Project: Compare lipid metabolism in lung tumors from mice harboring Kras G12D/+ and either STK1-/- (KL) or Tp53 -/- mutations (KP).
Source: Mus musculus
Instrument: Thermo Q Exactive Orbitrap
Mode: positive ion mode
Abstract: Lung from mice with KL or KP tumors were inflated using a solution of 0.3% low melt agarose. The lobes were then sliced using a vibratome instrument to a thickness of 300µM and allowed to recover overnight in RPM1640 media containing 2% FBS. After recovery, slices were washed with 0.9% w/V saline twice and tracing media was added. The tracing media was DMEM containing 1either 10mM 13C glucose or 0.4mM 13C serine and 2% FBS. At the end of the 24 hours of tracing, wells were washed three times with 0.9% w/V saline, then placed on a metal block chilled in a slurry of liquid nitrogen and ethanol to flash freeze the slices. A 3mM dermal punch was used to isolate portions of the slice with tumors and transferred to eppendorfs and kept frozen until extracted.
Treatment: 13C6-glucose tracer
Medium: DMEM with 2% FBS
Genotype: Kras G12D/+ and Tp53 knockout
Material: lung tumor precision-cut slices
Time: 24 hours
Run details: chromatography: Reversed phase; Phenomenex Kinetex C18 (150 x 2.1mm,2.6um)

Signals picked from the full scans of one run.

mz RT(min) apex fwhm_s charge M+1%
802.660 13.48 9.2e5 11 - -
758.605 13.48 8.9e5 10 1 60
574.580 13.49 4.8e6 5 - -
782.606 13.49 4.7e6 7 1 46
563.543 13.49 4.0e6 6 - -
570.567 13.49 3.7e6 6 1 53
613.631 13.49 3.5e6 5 1 49
580.600 13.49 3.4e6 6 1 36
561.536 13.49 2.8e6 5 - -
607.611 13.49 1.9e6 6 - -
912.836 13.49 1.5e6 15 - -
624.556 13.49 1.1e6 7 - -
1163.013 13.49 8.9e5 4 1 78
785.579 13.49 7.7e5 17 - -
1034.911 13.49 7.3e5 31 - -
852.712 13.49 7.1e5 13 - -
1001.836 13.49 6.7e5 6 - -
610.480 13.49 6.7e5 4 - -
591.495 13.50 6.8e6 6 1 43
562.540 13.50 5.7e6 5 - -
569.514 13.50 5.3e6 6 1 51
572.574 13.50 4.3e6 5 1 60
827.730 13.50 3.7e6 15 1 40
560.533 13.50 3.0e6 6 - -
831.743 13.50 2.2e6 8 1 45
615.637 13.50 2.1e6 6 1 35
582.607 13.50 2.0e6 5 1 28
558.526 13.50 2.0e6 6 - -
596.574 13.50 1.6e6 6 - -
593.564 13.50 1.2e6 6 - -
617.644 13.50 1.2e6 4 - -
606.608 13.50 1.1e6 4 - -
792.566 13.50 9.4e5 13 - -
594.567 13.50 8.6e5 5 - -
726.544 13.50 7.0e5 9 - -
819.658 13.51 5.0e6 9 1 54
794.708 13.51 2.2e6 6 1 65
826.727 13.51 1.8e6 15 - -
844.720 13.51 1.7e6 8 - -
740.523 13.51 8.1e5 8 - -
645.545 13.51 8.0e5 7 - -
754.575 13.51 6.6e5 9 - -
842.713 13.52 6.2e6 10 - -
509.493 13.52 2.5e6 6 1 38
544.530 13.52 1.2e6 5 - -
836.698 13.52 1.1e6 5 1 58
761.578 13.52 1.1e6 9 - -
624.629 13.52 9.5e5 6 - -
838.631 13.52 8.1e5 14 - -
627.566 13.52 7.6e5 6 - -
625.632 13.52 7.4e5 3 - -
797.654 13.52 7.1e5 10 - -
880.748 13.52 6.9e5 13 - -
792.702 13.53 6.8e6 5 - -
786.682 13.53 2.4e6 5 - -
833.750 13.53 1.7e6 8 - -
527.503 13.53 1.7e6 5 1 49
919.706 13.53 1.1e6 15 - -
822.667 13.53 1.0e6 10 - -
725.396 13.54 4.7e6 5 1 39
789.618 13.54 8.6e5 8 - -
589.519 13.54 6.8e5 3 - -
800.653 13.54 5.0e6 12 1 55
842.748 13.54 6.9e5 5 - -
784.613 13.54 6.8e5 6 - -
974.750 13.55 5.6e6 6 1 67
939.794 13.55 1.4e6 9 - -
1050.773 13.55 1.0e6 5 - -
794.605 13.55 7.4e5 14 - -
573.487 13.55 7.3e5 13 - -
956.739 13.55 6.8e5 5 - -
836.728 13.56 4.8e6 6 1 41
918.703 13.56 3.3e6 19 - -
624.611 13.56 1.4e6 5 - -
642.579 13.56 1.1e6 6 - -
986.790 13.56 6.7e5 6 - -
972.801 13.57 3.7e6 15 1 64
650.644 13.57 1.7e6 5 1 42
669.658 13.57 1.2e6 4 - -
830.708 13.58 6.0e6 6 1 52
843.715 13.58 3.1e6 10 - -
926.780 13.58 2.3e6 5 1 57
933.810 13.58 1.9e6 20 - -
668.655 13.58 1.7e6 5 - -
879.744 13.58 1.1e6 10 - -
606.599 13.58 1.0e6 4 - -
888.801 13.58 9.0e5 21 - -
579.582 13.58 7.6e5 7 - -
833.711 13.59 4.6e6 7 1 51
850.669 13.59 3.2e6 9 1 71
812.697 13.59 2.5e6 5 - -
938.793 13.59 1.9e6 15 - -
848.614 13.59 1.3e6 6 1 59
880.775 13.60 4.5e6 20 - -
800.616 13.60 3.6e6 8 - -
861.681 13.60 2.5e6 8 1 67
568.529 13.60 1.3e6 6 - -
707.541 13.60 8.0e5 7 - -
811.605 13.60 7.0e5 8 - -
906.759 13.60 6.7e5 12 - -
806.569 13.60 6.6e5 10 - -
798.682 13.61 4.1e6 5 - -
845.721 13.61 1.1e6 10 - -
940.797 13.61 9.6e5 14 - -
712.587 13.61 8.7e5 9 - -
787.695 13.61 6.7e5 4 - -
804.698 13.61 6.0e6 11 - -
932.807 13.61 2.8e6 20 - -
647.501 13.61 2.0e6 5 1 53
627.606 13.61 9.5e5 7 - -
618.618 13.61 8.9e5 6 - -
793.698 13.62 3.5e6 7 1 40
617.511 13.62 2.3e6 8 - -
801.620 13.62 1.9e6 7 1 40
1526.353 13.62 1.3e6 6 1 59
862.743 13.62 6.7e5 5 - -
832.240 13.63 3.5e6 5 1 72
595.529 13.63 2.5e6 7 1 40
598.540 13.63 2.4e6 7 1 42
799.685 13.63 2.1e6 5 1 23
705.661 13.63 1.7e6 6 1 40
651.629 13.63 1.7e6 7 - -
786.692 13.63 1.6e6 6 - -
806.706 13.63 1.6e6 11 - -
652.633 13.63 1.3e6 7 1 40
859.727 13.63 1.3e6 7 1 50
780.671 13.63 1.2e6 5 1 48
856.723 13.63 1.1e6 5 - -
611.595 13.63 1.1e6 7 - -
934.813 13.63 9.3e5 10 - -
808.714 13.63 9.3e5 7 - -
610.527 13.63 7.0e5 3 - -
917.700 13.64 4.8e6 19 - -
1292.220 13.64 2.4e6 5 1 101
1547.331 13.64 1.9e6 7 1 90
684.568 13.64 1.4e6 6 1 49
1501.349 13.64 1.1e6 4 1 69
621.586 13.64 8.7e5 3 - -
803.731 13.64 8.4e5 5 - -
592.569 13.64 8.2e5 7 - -
853.747 13.64 7.8e5 28 - -
623.593 13.64 7.0e5 7 - -
620.521 13.65 2.0e6 6 - -
1314.202 13.65 1.8e6 5 1 98
890.663 13.65 1.8e6 7 1 51
1525.350 13.65 1.5e6 7 - -
618.516 13.65 1.2e6 4 1 41
590.563 13.65 9.1e5 4 - -
889.804 13.65 7.4e5 16 - -
588.556 13.65 7.3e5 6 - -
610.592 13.66 2.6e6 6 - -
826.668 13.66 2.0e6 11 1 57
666.585 13.66 1.9e6 7 - -
634.623 13.66 1.0e6 6 - -
875.635 13.66 7.3e5 7 - -
650.626 13.67 4.7e6 6 - -
632.616 13.67 3.3e6 6 1 34
903.810 13.67 1.3e6 21 - -
854.799 13.67 9.3e5 16 - -
645.544 13.67 8.1e5 7 - -
762.528 13.67 7.0e5 16 - -
845.673 13.68 4.0e6 11 1 59
881.779 13.68 3.2e6 21 - -
640.624 13.68 2.2e6 6 1 51
1076.789 13.68 1.2e6 6 1 79
1002.774 13.68 9.2e5 9 1 83
863.710 13.68 6.7e5 10 - -
914.851 13.68 7.2e5 10 - -
758.650 13.68 7.0e5 9 - -
805.701 13.69 3.0e6 13 - -
535.508 13.69 2.8e6 8 - -
874.632 13.69 1.3e6 5 - -
571.549 13.69 9.7e5 6 - -
852.744 13.69 8.2e5 36 - -
962.884 13.69 7.2e5 24 - -
880.796 13.69 7.0e5 7 - -
837.682 13.70 6.2e6 8 1 60
824.616 13.70 6.2e6 6 1 51
821.720 13.70 3.0e6 7 1 41
553.519 13.70 2.0e6 8 1 32
828.744 13.70 1.2e6 9 - -
958.786 13.70 9.9e5 17 1 86
823.666 13.71 4.0e6 7 1 52
651.534 13.71 1.2e6 6 1 66
691.527 13.71 1.2e6 6 - -
916.678 13.72 2.9e6 8 1 34
669.545 13.72 2.0e6 5 - -
825.734 13.72 1.2e6 7 1 56
961.879 13.72 1.2e6 24 - -
672.555 13.72 7.1e5 7 - -
689.581 13.73 6.5e6 6 1 42
807.706 13.73 9.8e5 11 - -
1052.788 13.73 9.1e5 4 1 62
865.842 13.73 7.6e5 19 - -
623.501 13.74 5.4e6 6 1 45
622.613 13.74 4.3e6 6 1 46
630.544 13.74 2.2e6 13 1 34
570.545 13.74 2.2e6 8 - -
536.512 13.74 9.1e5 7 - -
919.687 13.74 8.1e5 4 - -
